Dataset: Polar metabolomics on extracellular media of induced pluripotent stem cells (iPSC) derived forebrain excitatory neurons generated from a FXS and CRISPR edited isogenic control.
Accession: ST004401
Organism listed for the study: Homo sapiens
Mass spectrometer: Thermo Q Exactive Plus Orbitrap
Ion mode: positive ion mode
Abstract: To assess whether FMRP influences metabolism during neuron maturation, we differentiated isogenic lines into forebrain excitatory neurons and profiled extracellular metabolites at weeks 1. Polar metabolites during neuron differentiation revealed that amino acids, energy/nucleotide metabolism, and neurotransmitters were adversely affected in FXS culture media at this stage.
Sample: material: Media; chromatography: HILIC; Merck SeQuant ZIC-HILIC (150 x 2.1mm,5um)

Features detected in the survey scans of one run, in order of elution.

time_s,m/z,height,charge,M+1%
205,428.275,9.9e4,-,-
205,188.093,9.8e4,-,-
205,148.043,9.6e4,-,-
205,118.090,8.1e4,-,-
205,286.176,7.2e4,-,-
205,152.107,6.1e4,-,-
205,162.112,5.4e4,-,-
205,121.051,5.4e4,-,-
205,222.149,5.3e4,-,-
205,131.126,4.9e4,-,-
205,102.055,4.8e4,-,-
207,139.098,1.5e5,-,-
207,153.066,1.0e5,-,-
207,170.117,7.8e4,-,-
207,246.170,6.9e4,-,-
207,165.139,6.1e4,-,-
207,393.297,5.7e4,-,-
207,129.055,5.1e4,-,-
207,175.090,3.3e4,-,-
208,100.112,5.5e5,-,-
208,282.114,5.5e5,-,-
208,131.086,3.2e5,-,-
208,146.980,2.6e5,-,-
208,155.154,2.3e5,-,-
208,203.121,1.8e5,-,-
208,98.985,1.7e5,-,-
208,220.133,1.4e5,-,-
208,213.160,1.1e5,-,-
208,288.155,1.0e5,-,-
208,215.158,6.7e4,-,-
208,228.123,5.9e4,-,-
208,254.175,5.6e4,-,-
208,147.076,5.6e4,-,-
208,133.101,5.4e4,-,-
208,194.129,4.8e4,-,-
208,194.137,4.3e4,-,-
208,178.035,3.7e4,-,-
210,263.096,4.2e5,1,14
210,119.049,1.9e5,-,-
210,252.049,6.6e4,-,-
